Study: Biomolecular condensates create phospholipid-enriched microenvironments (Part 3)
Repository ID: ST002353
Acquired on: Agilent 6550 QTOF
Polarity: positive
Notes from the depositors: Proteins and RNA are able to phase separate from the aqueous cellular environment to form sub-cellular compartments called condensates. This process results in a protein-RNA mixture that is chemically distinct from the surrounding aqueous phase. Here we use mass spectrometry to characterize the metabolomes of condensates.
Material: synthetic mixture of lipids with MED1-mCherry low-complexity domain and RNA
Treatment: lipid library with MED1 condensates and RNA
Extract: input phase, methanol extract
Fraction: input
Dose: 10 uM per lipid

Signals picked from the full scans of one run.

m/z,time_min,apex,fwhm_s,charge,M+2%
285.131,17.22,2.0e3,9,-,-
283.263,17.24,4.7e3,80,-,-
328.252,17.24,2.1e3,8,-,-
361.020,17.24,1.7e3,6,-,-
376.211,17.25,4.6e3,31,-,-
289.248,17.25,3.9e3,11,-,-
247.225,17.25,3.3e3,11,-,-
340.082,17.25,2.8e3,24,-,-
363.320,17.25,2.4e3,30,-,-
155.107,17.25,2.3e3,26,-,-
382.241,17.25,2.0e3,7,-,-
317.057,17.27,5.8e3,32,-,-
181.085,17.27,2.1e3,15,-,-
275.127,17.27,2.0e3,6,-,-
355.324,17.27,2.0e3,6,-,-
322.913,17.29,4.1e3,24,-,-
217.106,17.29,3.7e3,45,-,-
399.320,17.29,3.0e3,42,-,-
278.264,17.29,3.0e3,24,-,-
354.238,17.29,2.8e3,51,-,-
344.224,17.29,2.6e3,9,-,-
267.230,17.29,2.2e3,22,-,-
292.274,17.29,1.8e3,7,-,-
372.256,17.30,4.8e3,32,-,-
143.081,17.30,3.9e3,39,-,-
185.117,17.32,3.2e3,33,-,-
638.100,17.32,3.2e3,26,-,-
292.192,17.32,2.9e3,56,-,-
232.155,17.32,2.7e3,47,-,-
474.268,17.32,2.7e3,55,-,-
321.274,17.32,2.4e3,32,-,-
357.237,17.32,2.2e3,7,-,-
385.341,17.32,2.0e3,10,-,-
183.138,17.32,2.0e3,8,-,-
308.186,17.32,1.7e3,10,-,-
285.241,17.34,3.9e3,18,-,-
263.164,17.34,3.2e3,15,-,-
487.303,17.34,3.0e3,28,-,-
289.106,17.34,2.9e3,11,-,-
257.075,17.34,2.8e3,35,-,-
261.221,17.34,2.7e3,30,-,-
175.111,17.34,2.6e3,17,-,-
245.186,17.34,2.4e3,8,-,-
257.114,17.34,2.1e3,9,-,-
339.289,17.34,1.9e3,6,-,-
682.064,17.35,5.4e3,38,1,-
339.154,17.35,2.9e3,11,-,-
253.108,17.35,2.9e3,17,-,-
387.285,17.35,2.3e3,11,-,-
1040.100,17.35,2.0e3,10,-,-
660.082,17.37,4.6e3,30,-,-
129.102,17.37,2.9e3,25,-,-
235.204,17.37,2.5e3,5,-,-
328.258,17.37,2.2e3,5,-,-
727.030,17.37,1.9e3,15,-,-
344.014,17.38,8.9e3,39,-,-
314.239,17.38,3.1e3,30,-,-
357.204,17.38,2.8e3,63,-,-
229.146,17.38,2.5e3,9,-,-
215.163,17.38,2.5e3,18,-,-
286.208,17.38,2.5e3,21,-,-
210.193,17.38,2.2e3,24,-,-
254.145,17.38,1.6e3,6,-,-
347.013,17.40,1.7e4,39,-,-
271.199,17.40,3.5e3,21,-,-
355.223,17.40,3.2e3,31,-,-
280.208,17.40,2.7e3,14,-,-
231.095,17.40,2.3e3,21,-,-
365.264,17.40,2.2e3,10,-,-
207.174,17.40,2.1e3,19,-,-
292.277,17.40,2.1e3,11,-,-
331.024,17.40,1.7e3,9,-,-
219.104,17.42,2.7e3,10,-,-
263.167,17.42,2.6e3,7,-,-
203.143,17.42,2.5e3,20,-,-
256.194,17.42,2.5e3,15,-,-
204.120,17.42,2.4e3,19,-,-
246.173,17.42,2.0e3,5,-,-
233.190,17.42,1.8e3,7,-,-
726.028,17.43,7.5e3,35,-,-
275.257,17.43,2.8e3,26,-,-
111.053,17.43,2.4e3,37,-,-
369.996,17.43,2.2e3,18,-,-
704.046,17.45,6.1e3,40,-,-
357.273,17.45,4.0e3,64,-,-
218.139,17.45,2.5e3,4,-,-
102.092,17.45,2.0e3,5,-,-
389.974,17.47,3.6e4,45,-,-
748.010,17.47,5.4e3,43,-,-
324.002,17.47,3.7e3,36,-,-
309.280,17.47,2.4e3,18,-,-
328.253,17.47,2.4e3,9,-,-
353.082,17.47,2.3e3,10,-,-
205.047,17.47,1.9e3,6,-,-
275.198,17.47,1.8e3,10,-,-
313.144,17.48,4.4e3,30,-,-
348.014,17.48,3.7e3,41,-,-
141.065,17.48,3.0e3,57,-,-
344.221,17.48,2.4e3,5,-,-
345.237,17.48,2.3e3,55,-,-
179.143,17.48,1.8e3,12,-,-
302.020,17.50,5.2e3,38,-,-
339.223,17.50,3.6e3,43,-,-
308.301,17.50,2.1e3,8,-,-
365.191,17.50,2.1e3,12,-,-
705.048,17.50,2.0e3,15,-,-
250.185,17.50,1.8e3,18,-,-
270.173,17.50,1.7e3,12,-,-
365.996,17.52,4.3e3,38,-,-
373.269,17.52,2.2e3,20,-,-
280.248,17.52,2.0e3,7,-,-
301.249,17.52,2.0e3,8,-,-
296.106,17.52,1.9e3,13,-,-
331.260,17.52,1.8e3,27,-,-
717.080,17.53,1.3e4,138,-,-
201.113,17.53,2.5e3,10,-,-
303.228,17.55,2.3e3,22,-,-
193.123,17.55,2.3e3,29,-,-
241.144,17.55,2.0e3,6,-,-
390.977,17.57,6.1e3,48,-,-
769.992,17.57,3.6e3,46,-,-
235.203,17.57,2.7e3,25,-,-
219.101,17.57,2.4e3,6,-,-
123.081,17.57,1.9e3,4,-,-
245.188,17.57,1.8e3,11,-,-
259.167,17.58,2.6e3,10,-,-
275.236,17.58,2.1e3,21,-,-
377.304,17.58,2.0e3,6,-,-
349.306,17.60,3.0e3,72,-,-
259.161,17.60,2.2e3,8,-,-
285.171,17.62,5.7e3,36,-,-
199.170,17.62,4.3e3,75,-,-
387.978,17.62,3.1e3,45,-,-
253.215,17.62,2.9e3,51,-,-
227.127,17.62,2.8e3,19,-,-
508.946,17.62,2.2e3,20,-,-
353.170,17.62,1.8e3,4,-,-
109.101,17.62,1.8e3,6,-,-
231.135,17.62,1.7e3,9,-,-
299.256,17.63,3.5e3,25,-,-
264.243,17.63,2.3e3,4,-,-
344.227,17.63,2.0e3,5,-,-
211.170,17.63,1.9e3,15,-,-
323.156,17.65,1.9e3,6,-,-
377.195,17.65,1.9e3,7,-,-
507.943,17.67,8.5e3,46,-,-
451.317,17.67,2.2e3,39,-,-
287.123,17.67,2.2e3,10,-,-
314.269,17.67,1.9e3,41,-,-
212.175,17.67,1.8e3,8,-,-
367.258,17.68,3.2e3,7,-,-
297.276,17.68,2.9e3,11,-,-
280.204,17.68,2.4e3,16,-,-
181.122,17.68,2.3e3,6,-,-
300.221,17.68,2.3e3,17,-,-
727.029,17.68,1.7e3,6,-,-
675.468,17.70,1.8e3,11,-,-
401.300,17.70,1.8e3,14,-,-
179.069,17.70,1.7e3,10,-,-
310.237,17.71,5.1e3,7,-,-
471.976,17.71,3.1e3,44,-,-
245.185,17.71,2.1e3,8,-,-
313.984,17.71,1.7e3,8,-,-
695.098,17.73,1.5e4,157,-,-
167.079,17.73,6.2e3,122,-,-
313.145,17.73,3.3e3,45,-,-
285.130,17.73,2.4e3,12,-,-
118.121,17.73,1.8e3,6,-,-
753.078,17.75,3.9e3,96,-,-
369.306,17.75,2.9e3,5,-,-
267.231,17.75,2.3e3,27,-,-
203.143,17.75,2.0e3,11,-,-
133.097,17.77,1.1e4,20,-,-
319.261,17.77,3.4e3,86,-,-
290.145,17.77,2.3e3,9,-,-
286.239,17.77,2.0e3,16,-,-
365.262,17.78,2.8e3,11,-,-
155.078,17.78,2.8e3,22,-,-
259.161,17.78,2.3e3,7,-,-
250.185,17.78,2.3e3,20,-,-
207.136,17.78,2.2e3,5,-,-
306.262,17.78,1.8e3,7,-,-
317.207,17.80,2.9e3,9,-,-
295.152,17.82,5.1e3,10,-,-
202.990,17.82,4.1e3,78,-,-
285.241,17.82,3.7e3,35,-,-
289.174,17.82,2.8e3,41,-,-
275.167,17.82,2.7e3,10,-,-
197.079,17.83,3.6e3,18,-,-
385.132,17.83,2.3e3,16,-,-
322.294,17.83,2.3e3,17,-,-
321.166,17.83,2.3e3,10,-,-
239.200,17.83,2.2e3,30,-,-
147.113,17.85,2.1e4,26,-,-
479.024,17.85,9.4e3,79,-,-
129.102,17.85,2.3e3,19,-,-
399.313,17.85,1.8e3,10,-,-
784.028,17.86,2.2e3,13,-,-
177.057,17.86,1.7e3,11,-,-
382.029,17.88,8.7e3,84,-,-
